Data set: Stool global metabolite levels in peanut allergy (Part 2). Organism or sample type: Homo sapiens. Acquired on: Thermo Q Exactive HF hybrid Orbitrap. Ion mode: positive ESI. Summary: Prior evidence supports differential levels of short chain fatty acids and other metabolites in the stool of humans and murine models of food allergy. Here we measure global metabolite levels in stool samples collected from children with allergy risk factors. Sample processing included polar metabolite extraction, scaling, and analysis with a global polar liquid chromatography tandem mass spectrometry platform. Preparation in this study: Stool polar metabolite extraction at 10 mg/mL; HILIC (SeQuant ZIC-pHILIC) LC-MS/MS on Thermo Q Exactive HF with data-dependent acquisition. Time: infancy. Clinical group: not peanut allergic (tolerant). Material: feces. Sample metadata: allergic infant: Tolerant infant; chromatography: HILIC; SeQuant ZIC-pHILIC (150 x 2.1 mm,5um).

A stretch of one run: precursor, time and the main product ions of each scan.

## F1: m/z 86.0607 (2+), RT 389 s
peak 86.061 / 100
peak 69.034 / 6
peak 69.071 / 1
peak 78.163 / 1

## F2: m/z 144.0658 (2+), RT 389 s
peak 98.061 / 100
peak 144.066 / 57
peak 80.050 / 25
peak 70.066 / 14
peak 81.751 / 5
peak 78.234 / 4
peak 107.874 / 4
peak 78.105 / 4
peak 93.676 / 4
peak 85.504 / 4
peak 81.662 / 4
peak 96.223 / 3
peak 71.827 / 3
peak 74.879 / 3
peak 85.427 / 3
peak 85.439 / 3
peak 74.911 / 3
peak 81.672 / 3
peak 81.745 / 3
peak 71.821 / 3
peak 127.690 / 3
peak 78.227 / 3

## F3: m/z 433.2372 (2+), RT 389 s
peak 433.237 / 100
peak 85.029 / 39
peak 398.138 / 21
peak 253.144 / 15
peak 380.127 / 10
peak 60.082 / 6
peak 130.086 / 6
peak 144.102 / 5
peak 57.034 / 4
peak 169.122 / 4
peak 67.055 / 4
peak 151.112 / 3
peak 81.071 / 3
peak 122.027 / 3
peak 298.201 / 3
peak 84.081 / 2
peak 288.080 / 2
peak 68.998 / 2
peak 58.066 / 2
peak 300.314 / 2
peak 123.117 / 2
peak 81.034 / 1

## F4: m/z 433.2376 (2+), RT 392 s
peak 433.237 / 100
peak 85.029 / 34
peak 398.137 / 24
peak 253.143 / 16
peak 380.127 / 11
peak 130.086 / 6
peak 144.102 / 5
peak 60.082 / 5
peak 151.112 / 4
peak 169.122 / 4
peak 57.034 / 3
peak 288.081 / 3
peak 68.998 / 3
peak 81.071 / 3
peak 122.027 / 3
peak 84.081 / 2
peak 67.055 / 2
peak 298.201 / 2
peak 58.066 / 2
peak 214.043 / 1
peak 148.097 / 1
peak 109.101 / 1

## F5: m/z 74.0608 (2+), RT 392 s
peak 74.061 / 100
peak 56.050 / 82
peak 57.034 / 40
peak 77.941 / 4
peak 70.693 / 3
peak 78.020 / 3
peak 78.002 / 3
peak 85.278 / 3
peak 93.569 / 3
peak 78.047 / 3
peak 81.561 / 3
peak 85.164 / 3
peak 81.431 / 3
peak 89.333 / 3
peak 81.424 / 2
peak 85.251 / 2
peak 77.748 / 2
peak 78.117 / 2
peak 78.097 / 2
peak 77.949 / 2
peak 77.925 / 2

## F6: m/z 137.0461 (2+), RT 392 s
peak 137.046 / 100
peak 110.035 / 8
peak 120.039 / 6
peak 119.036 / 4
peak 94.041 / 3
peak 82.266 / 1
peak 94.438 / 1
peak 130.978 / 1
peak 82.041 / 1
peak 55.030 / 1
peak 77.942 / 1
peak 152.767 / 1
peak 75.415 / 1
peak 86.049 / 1
peak 78.726 / 1
peak 72.277 / 1
peak 90.226 / 1
peak 86.080 / 1
peak 75.441 / 1
peak 109.560 / 1
peak 82.205 / 1
peak 78.731 / 1

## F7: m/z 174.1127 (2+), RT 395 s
peak 174.112 / 100
peak 156.102 / 74
peak 87.045 / 42
peak 114.055 / 40
peak 88.076 / 26
peak 138.091 / 24
peak 86.061 / 22
peak 156.065 / 12
peak 128.071 / 9
peak 110.096 / 6
peak 70.066 / 6
peak 132.065 / 3
peak 76.114 / 3
peak 69.034 / 3
peak 97.029 / 3
peak 86.852 / 2
peak 84.045 / 2
peak 83.031 / 2
peak 79.462 / 2
peak 79.486 / 2
peak 154.299 / 2
peak 90.937 / 2

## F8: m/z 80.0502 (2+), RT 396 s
peak 80.050 / 100
peak 53.039 / 1

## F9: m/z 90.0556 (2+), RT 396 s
peak 72.082 / 100
peak 85.502 / 9
peak 78.333 / 9
peak 78.215 / 9
peak 85.462 / 9
peak 107.873 / 9
peak 78.220 / 9
peak 78.311 / 9
peak 90.056 / 8
peak 86.359 / 8
peak 64.413 / 8
peak 85.569 / 8
peak 93.819 / 8
peak 77.939 / 8
peak 81.734 / 8
peak 81.808 / 8
peak 93.826 / 8
peak 78.192 / 8
peak 78.276 / 7
peak 81.739 / 7
peak 78.290 / 7
peak 70.693 / 7

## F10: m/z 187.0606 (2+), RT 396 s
peak 113.024 / 100
peak 85.029 / 52
peak 187.060 / 44
peak 57.034 / 30
peak 86.061 / 20
peak 146.060 / 15
peak 169.097 / 12
peak 75.045 / 11
peak 116.071 / 9
peak 169.050 / 8
peak 129.074 / 7
peak 131.616 / 3
peak 146.081 / 3
peak 58.932 / 3
peak 54.123 / 3
peak 64.412 / 2
peak 88.022 / 2
peak 85.340 / 2
peak 81.531 / 2
peak 85.172 / 2
peak 70.066 / 2
peak 128.070 / 2

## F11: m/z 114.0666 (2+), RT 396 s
peak 114.067 / 100
peak 86.072 / 9
peak 68.050 / 7
peak 72.045 / 2
peak 79.055 / 2
peak 69.071 / 2
peak 96.082 / 1
peak 104.082 / 1
peak 96.224 / 1

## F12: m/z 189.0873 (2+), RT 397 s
peak 147.077 / 100
peak 130.050 / 70
peak 143.118 / 68
peak 132.102 / 63
peak 86.097 / 57
peak 129.066 / 48
peak 101.072 / 35
peak 115.039 / 32
peak 72.082 / 26
peak 118.087 / 22
peak 83.061 / 18
peak 59.061 / 18
peak 143.082 / 16
peak 87.045 / 16
peak 88.040 / 16
peak 114.055 / 16
peak 84.045 / 13
peak 57.034 / 13
peak 86.061 / 12
peak 171.077 / 8
peak 112.040 / 7
peak 60.045 / 6

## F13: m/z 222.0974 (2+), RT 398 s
peak 187.060 / 100
peak 93.055 / 71
peak 113.024 / 51
peak 75.045 / 35
peak 57.034 / 28
peak 85.029 / 27
peak 82.547 / 5
peak 210.005 / 5
peak 78.895 / 5
peak 86.226 / 4
peak 82.438 / 4
peak 90.404 / 4
peak 86.342 / 4
peak 82.493 / 4
peak 90.056 / 4
peak 90.327 / 4
peak 176.071 / 4
peak 121.778 / 4
peak 104.484 / 4
peak 78.996 / 4
peak 75.614 / 4
peak 153.523 / 4

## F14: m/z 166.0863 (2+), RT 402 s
peak 120.081 / 100
peak 149.046 / 51
peak 124.051 / 26
peak 103.055 / 15
peak 107.024 / 6
peak 142.061 / 5
peak 69.046 / 4
peak 94.041 / 4
peak 96.056 / 4
peak 79.030 / 3
peak 131.049 / 3
peak 67.030 / 3
peak 55.030 / 3
peak 121.051 / 3
peak 153.041 / 2
peak 79.055 / 2
peak 93.071 / 2

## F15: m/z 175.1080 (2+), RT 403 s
peak 72.082 / 100
peak 69.071 / 12
peak 55.055 / 9
peak 85.029 / 7
peak 61.012 / 4
peak 175.108 / 4

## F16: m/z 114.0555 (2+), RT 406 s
peak 72.045 / 100
peak 86.072 / 88
peak 68.050 / 23
peak 55.019 / 21
peak 79.055 / 20
peak 104.083 / 14
peak 96.081 / 13
peak 60.045 / 10
peak 69.071 / 9

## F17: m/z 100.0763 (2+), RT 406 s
peak 100.076 / 100
peak 56.050 / 10
peak 72.045 / 8
peak 82.066 / 5
peak 55.055 / 3
peak 83.086 / 2
peak 72.082 / 1
peak 86.360 / 1
peak 78.219 / 1
peak 93.945 / 1
peak 96.224 / 1
peak 107.873 / 1
peak 89.615 / 1
peak 81.960 / 1
peak 103.463 / 1
peak 89.495 / 1
peak 83.050 / 1
peak 75.219 / 1
peak 94.236 / 1
peak 55.018 / 1
peak 85.663 / 1
peak 98.483 / 1

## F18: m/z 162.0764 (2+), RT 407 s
peak 84.045 / 100
peak 116.071 / 98
peak 120.066 / 96
peak 144.066 / 75
peak 102.056 / 69
peak 74.061 / 50
peak 106.050 / 42
peak 162.077 / 34
peak 56.050 / 31
peak 103.039 / 26
peak 60.045 / 25
peak 116.108 / 15
peak 57.035 / 14
peak 58.066 / 12
peak 85.029 / 7
peak 88.040 / 6
peak 81.711 / 5
peak 103.415 / 5
peak 96.219 / 5
peak 85.440 / 4
peak 78.191 / 4
peak 85.469 / 4

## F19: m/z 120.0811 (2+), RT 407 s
peak 120.081 / 100
peak 103.055 / 37
peak 93.071 / 8
peak 91.055 / 5
peak 95.050 / 3
peak 105.045 / 2
peak 53.039 / 1
peak 77.039 / 1

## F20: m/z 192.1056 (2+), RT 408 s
peak 175.079 / 100
peak 69.071 / 46
peak 115.076 / 35
peak 61.011 / 15
peak 97.066 / 10
peak 73.066 / 9
peak 174.112 / 5
peak 128.107 / 2
peak 146.061 / 2
peak 74.716 / 2
peak 192.105 / 2

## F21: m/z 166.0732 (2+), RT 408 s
peak 120.081 / 100
peak 103.055 / 15
peak 166.072 / 12
peak 131.049 / 3
peak 93.070 / 3

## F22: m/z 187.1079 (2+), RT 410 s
peak 116.071 / 100
peak 113.024 / 37
peak 70.066 / 33
peak 187.108 / 31
peak 85.029 / 18
peak 57.034 / 15
peak 75.045 / 7
peak 86.060 / 6
peak 169.097 / 2

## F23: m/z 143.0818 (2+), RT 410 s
peak 143.082 / 100
peak 81.045 / 69
peak 125.071 / 59
peak 95.061 / 44
peak 78.149 / 3
peak 81.711 / 3
peak 85.587 / 3
peak 93.795 / 2
peak 81.908 / 2
peak 85.649 / 2
peak 78.174 / 2
peak 85.676 / 2
peak 81.825 / 2
peak 103.558 / 2
peak 96.227 / 2
peak 93.789 / 2
peak 78.312 / 2
peak 85.438 / 2
peak 78.305 / 2
peak 89.682 / 2
peak 85.526 / 2
peak 75.086 / 2

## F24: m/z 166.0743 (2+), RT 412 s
peak 120.081 / 100
peak 103.055 / 14
peak 131.049 / 4
peak 149.059 / 2
peak 93.070 / 2

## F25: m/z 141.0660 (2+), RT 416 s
peak 95.061 / 100
peak 141.066 / 94
peak 96.069 / 12
peak 97.065 / 3
peak 68.050 / 3
peak 123.056 / 2

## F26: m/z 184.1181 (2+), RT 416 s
peak 167.091 / 100
peak 75.045 / 69
peak 57.034 / 45
peak 93.055 / 28
peak 119.071 / 21
peak 131.070 / 18
peak 149.081 / 18
peak 101.060 / 4
peak 107.875 / 3
peak 58.934 / 3
peak 86.362 / 3
peak 153.468 / 3
peak 85.376 / 2
peak 78.019 / 2
peak 72.954 / 2
peak 78.036 / 2
peak 161.937 / 2
peak 78.093 / 2
peak 81.681 / 2
peak 77.938 / 2
peak 89.365 / 2
peak 71.897 / 2

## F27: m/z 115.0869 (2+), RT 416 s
peak 70.066 / 100
peak 115.087 / 26
peak 97.077 / 7

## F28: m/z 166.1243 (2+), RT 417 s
peak 120.081 / 100
peak 103.055 / 16
peak 131.049 / 3
peak 93.071 / 3
peak 149.060 / 2
peak 79.055 / 2

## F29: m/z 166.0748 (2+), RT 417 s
peak 120.081 / 100
peak 103.055 / 14
peak 131.049 / 3
peak 93.070 / 2
peak 149.060 / 2

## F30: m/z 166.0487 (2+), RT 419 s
peak 120.081 / 100
peak 103.055 / 17
peak 131.049 / 3
peak 93.070 / 3
peak 149.060 / 2

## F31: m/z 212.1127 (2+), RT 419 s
peak 145.050 / 100
peak 127.039 / 96
peak 58.066 / 82
peak 72.082 / 60
peak 90.092 / 49
peak 123.011 / 43
peak 159.066 / 38
peak 166.098 / 30
peak 88.076 / 20
peak 177.076 / 18
peak 85.029 / 17
peak 95.061 / 17
peak 69.034 / 17
peak 168.069 / 15
peak 59.050 / 14
peak 110.072 / 14

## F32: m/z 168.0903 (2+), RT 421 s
peak 120.081 / 100
peak 122.088 / 79
peak 121.084 / 25
peak 168.091 / 22
peak 103.055 / 17
peak 105.061 / 15
peak 104.059 / 5
peak 76.048 / 5
peak 133.056 / 4
peak 57.035 / 4
peak 75.045 / 4
peak 151.066 / 4
peak 58.038 / 3

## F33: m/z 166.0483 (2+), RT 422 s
peak 120.081 / 100
peak 103.055 / 15
peak 131.049 / 3
peak 93.070 / 3

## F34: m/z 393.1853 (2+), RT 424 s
peak 165.070 / 100
peak 393.184 / 94
peak 183.081 / 55
peak 166.078 / 43
peak 90.092 / 35
peak 286.090 / 29
peak 199.058 / 16
peak 197.042 / 16
peak 167.086 / 14
peak 155.086 / 13
peak 153.070 / 12
peak 72.082 / 9
peak 152.062 / 7
peak 154.078 / 5
peak 129.070 / 5
peak 256.171 / 4
peak 115.055 / 4
peak 223.058 / 3
peak 141.070 / 3
peak 55.019 / 3
peak 269.061 / 3
peak 182.097 / 3

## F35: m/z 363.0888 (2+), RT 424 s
peak 363.090 / 100
peak 317.084 / 8
peak 271.042 / 6
peak 229.032 / 4
peak 199.057 / 2
peak 327.070 / 2
peak 115.036 / 2
peak 289.053 / 1

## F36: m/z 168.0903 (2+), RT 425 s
peak 120.081 / 100
peak 122.088 / 75
peak 121.085 / 24
peak 168.091 / 19
peak 103.055 / 16
peak 105.061 / 13
peak 104.058 / 5
peak 76.048 / 5
peak 133.056 / 4
peak 58.038 / 4
peak 57.034 / 4
peak 151.066 / 3
peak 75.045 / 3

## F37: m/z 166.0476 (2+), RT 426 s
peak 120.081 / 100
peak 103.055 / 19
peak 93.070 / 3
peak 131.049 / 3
peak 79.055 / 2

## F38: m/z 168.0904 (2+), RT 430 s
peak 120.081 / 100
peak 122.088 / 85
peak 121.085 / 25
peak 168.090 / 19
peak 103.055 / 16
peak 105.061 / 13
peak 76.048 / 6
peak 104.058 / 6
peak 57.035 / 6
peak 151.066 / 5
peak 75.045 / 5
peak 133.055 / 5
peak 58.038 / 4
peak 93.071 / 2

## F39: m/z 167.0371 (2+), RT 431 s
peak 121.085 / 100
peak 104.058 / 15
peak 120.081 / 14
peak 57.034 / 9
peak 75.045 / 9
peak 132.052 / 4
peak 103.039 / 3
peak 121.032 / 3
peak 103.055 / 3
peak 93.055 / 3
peak 150.063 / 2

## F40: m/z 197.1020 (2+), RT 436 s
peak 69.034 / 100
peak 111.044 / 52
peak 129.055 / 43
peak 81.034 / 39
peak 83.050 / 29
peak 85.029 / 21
peak 87.045 / 15
peak 147.065 / 14
peak 75.045 / 13
peak 125.060 / 12
peak 143.070 / 11
peak 55.019 / 10
peak 57.034 / 10
peak 55.055 / 7
peak 99.045 / 7
peak 103.040 / 7
peak 61.029 / 7
peak 71.050 / 5
peak 179.092 / 4
peak 165.076 / 4
peak 95.050 / 4
peak 161.081 / 3

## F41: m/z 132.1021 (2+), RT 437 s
peak 86.097 / 100
peak 115.039 / 9
peak 114.055 / 4
peak 132.102 / 4

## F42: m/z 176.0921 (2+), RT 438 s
peak 129.105 / 100
peak 111.081 / 15
peak 116.071 / 9
peak 71.050 / 5
peak 70.066 / 5
peak 158.080 / 4
peak 134.082 / 4
peak 140.080 / 3
peak 88.076 / 2
peak 60.045 / 2
peak 100.094 / 2

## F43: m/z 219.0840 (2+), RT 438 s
peak 219.084 / 100
peak 89.271 / 1
peak 85.311 / 1
peak 77.942 / 1
peak 78.035 / 1
peak 78.053 / 1

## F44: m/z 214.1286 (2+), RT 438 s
peak 69.034 / 100
peak 197.102 / 76
peak 129.055 / 66
peak 111.045 / 55
peak 81.034 / 39
peak 179.092 / 34
peak 147.065 / 30
peak 165.076 / 30
peak 143.070 / 28
peak 70.066 / 28
peak 161.081 / 25
peak 83.050 / 21
peak 214.126 / 21
peak 71.069 / 20
peak 85.029 / 19
peak 75.045 / 18
peak 125.060 / 15
peak 87.045 / 7
peak 55.019 / 6
peak 78.649 / 6
peak 72.081 / 6
peak 55.055 / 5

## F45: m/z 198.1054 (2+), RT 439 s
peak 70.038 / 100
peak 112.048 / 75
peak 69.034 / 69
peak 130.058 / 67
peak 82.038 / 49
peak 84.053 / 34
peak 81.034 / 25
peak 148.069 / 21
peak 126.064 / 21
peak 144.074 / 20
peak 86.032 / 20
peak 111.044 / 20
peak 129.055 / 17
peak 83.050 / 17
peak 75.045 / 15
peak 88.048 / 10
peak 85.029 / 9
peak 55.019 / 9
peak 57.034 / 8
peak 78.798 / 8
peak 61.029 / 8
peak 76.048 / 7

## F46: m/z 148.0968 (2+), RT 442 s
peak 102.092 / 100
peak 102.055 / 79
peak 58.066 / 53
peak 56.050 / 46
peak 148.097 / 35
peak 74.061 / 28
peak 74.024 / 22
peak 84.045 / 10
peak 78.699 / 3
peak 78.573 / 2
peak 59.050 / 2
peak 86.366 / 2

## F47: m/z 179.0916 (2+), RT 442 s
peak 69.034 / 100
peak 81.034 / 95
peak 111.045 / 34
peak 85.029 / 31
peak 83.050 / 29
peak 129.055 / 16
peak 147.065 / 15
peak 57.034 / 14
peak 61.029 / 10
peak 87.045 / 9
peak 55.019 / 8
peak 75.045 / 8
peak 55.055 / 7
peak 99.045 / 7
peak 97.065 / 6
peak 71.050 / 6
peak 53.039 / 5
peak 59.050 / 5
peak 143.070 / 5
peak 161.081 / 5
peak 125.060 / 5
peak 103.039 / 5

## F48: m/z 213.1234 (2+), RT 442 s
peak 70.066 / 100
peak 213.124 / 55
peak 116.071 / 16
peak 152.062 / 6
peak 139.002 / 5
peak 68.998 / 4
peak 57.034 / 3
peak 157.014 / 3
peak 153.070 / 2

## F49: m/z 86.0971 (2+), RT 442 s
peak 86.097 / 100
peak 69.071 / 4
peak 81.565 / 3
peak 77.945 / 3
peak 78.056 / 3
peak 81.571 / 3
peak 81.518 / 2
peak 74.774 / 2
peak 98.201 / 2
peak 50.554 / 2
peak 89.294 / 2
peak 89.331 / 2
peak 78.061 / 2
peak 93.630 / 2
peak 70.699 / 2
peak 55.334 / 2
peak 77.928 / 2
peak 103.231 / 2
peak 71.690 / 2
peak 93.638 / 2
peak 58.937 / 2
peak 98.120 / 2

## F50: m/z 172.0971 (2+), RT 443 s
peak 114.055 / 100
peak 68.050 / 37
peak 172.097 / 16

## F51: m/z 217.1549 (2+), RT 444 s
peak 116.071 / 100
peak 84.081 / 64
peak 154.123 / 56
peak 70.066 / 36
peak 74.061 / 35
peak 217.155 / 28
peak 199.108 / 10
peak 56.050 / 9
peak 171.149 / 6
peak 144.081 / 6
peak 130.087 / 5
peak 147.112 / 4
peak 129.104 / 3

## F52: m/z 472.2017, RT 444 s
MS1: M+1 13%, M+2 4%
peak 132.102 / 100
peak 86.097 / 46
peak 472.202 / 20

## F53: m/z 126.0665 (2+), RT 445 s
peak 126.066 / 100
peak 109.040 / 17
peak 95.025 / 5
peak 83.061 / 1
peak 94.040 / 1
peak 69.045 / 1
peak 78.887 / 1
peak 112.051 / 1

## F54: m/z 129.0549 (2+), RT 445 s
peak 83.050 / 100
peak 69.034 / 96
peak 85.029 / 80
peak 111.045 / 61
peak 129.055 / 44
peak 57.035 / 24
peak 55.055 / 22
peak 111.056 / 20
peak 71.050 / 20
peak 55.019 / 18
peak 111.081 / 17
peak 96.231 / 16
peak 81.954 / 14
peak 77.759 / 14
peak 81.738 / 13
peak 74.356 / 12
peak 78.498 / 11
peak 78.457 / 11
peak 138.360 / 11
peak 107.883 / 11
peak 78.330 / 11
peak 54.132 / 11

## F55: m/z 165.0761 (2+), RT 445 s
peak 69.034 / 100
peak 83.050 / 57
peak 129.055 / 49
peak 85.029 / 48
peak 111.044 / 46
peak 103.039 / 32
peak 87.045 / 15
peak 55.055 / 13
peak 147.066 / 7
peak 71.050 / 6
peak 165.073 / 6
peak 61.029 / 5
peak 85.568 / 5
peak 85.484 / 5
peak 96.234 / 5
peak 99.045 / 4
peak 78.214 / 4
peak 73.029 / 4
peak 57.035 / 4
peak 85.543 / 4
peak 85.471 / 4
peak 131.538 / 4

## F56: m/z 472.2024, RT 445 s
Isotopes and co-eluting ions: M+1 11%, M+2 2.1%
peak 132.102 / 100
peak 86.097 / 46
peak 472.202 / 16

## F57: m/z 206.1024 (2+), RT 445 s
peak 188.092 / 100
peak 90.056 / 55
peak 146.081 / 41
peak 206.102 / 40
peak 160.042 / 22
peak 142.086 / 18
peak 170.081 / 15
peak 160.097 / 11
peak 72.045 / 11
peak 116.035 / 6
peak 60.045 / 5
peak 116.017 / 5
peak 128.071 / 4
peak 86.204 / 4
peak 78.868 / 4
peak 72.082 / 4
peak 82.454 / 4
peak 152.752 / 4
peak 83.050 / 4
peak 75.546 / 3
peak 82.413 / 3
peak 78.906 / 3

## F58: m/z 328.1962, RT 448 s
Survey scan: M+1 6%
peak 132.102 / 100
peak 86.097 / 45

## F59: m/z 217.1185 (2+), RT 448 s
peak 116.071 / 100
peak 84.081 / 76
peak 154.123 / 69
peak 217.118 / 47
peak 70.066 / 37
peak 74.061 / 34
peak 199.108 / 11
peak 56.050 / 10
peak 171.149 / 10
peak 144.081 / 10
peak 130.086 / 6
peak 147.113 / 6
peak 129.104 / 3
peak 114.055 / 2
peak 71.050 / 2

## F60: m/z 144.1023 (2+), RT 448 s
peak 144.102 / 100
peak 98.097 / 47
peak 58.066 / 6
peak 70.066 / 5
peak 84.082 / 5
peak 98.061 / 3
peak 78.240 / 1
peak 85.489 / 1
peak 93.820 / 1
peak 121.789 / 1
peak 78.216 / 1
peak 81.732 / 1

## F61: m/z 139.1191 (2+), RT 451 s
peak 92.111 / 100
peak 139.119 / 5
peak 122.035 / 3
peak 81.046 / 3

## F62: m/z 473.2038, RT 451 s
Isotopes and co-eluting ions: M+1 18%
peak 132.102 / 100
peak 133.106 / 45
peak 86.097 / 45
peak 473.206 / 24
peak 87.100 / 17

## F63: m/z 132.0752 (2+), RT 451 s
peak 86.097 / 100
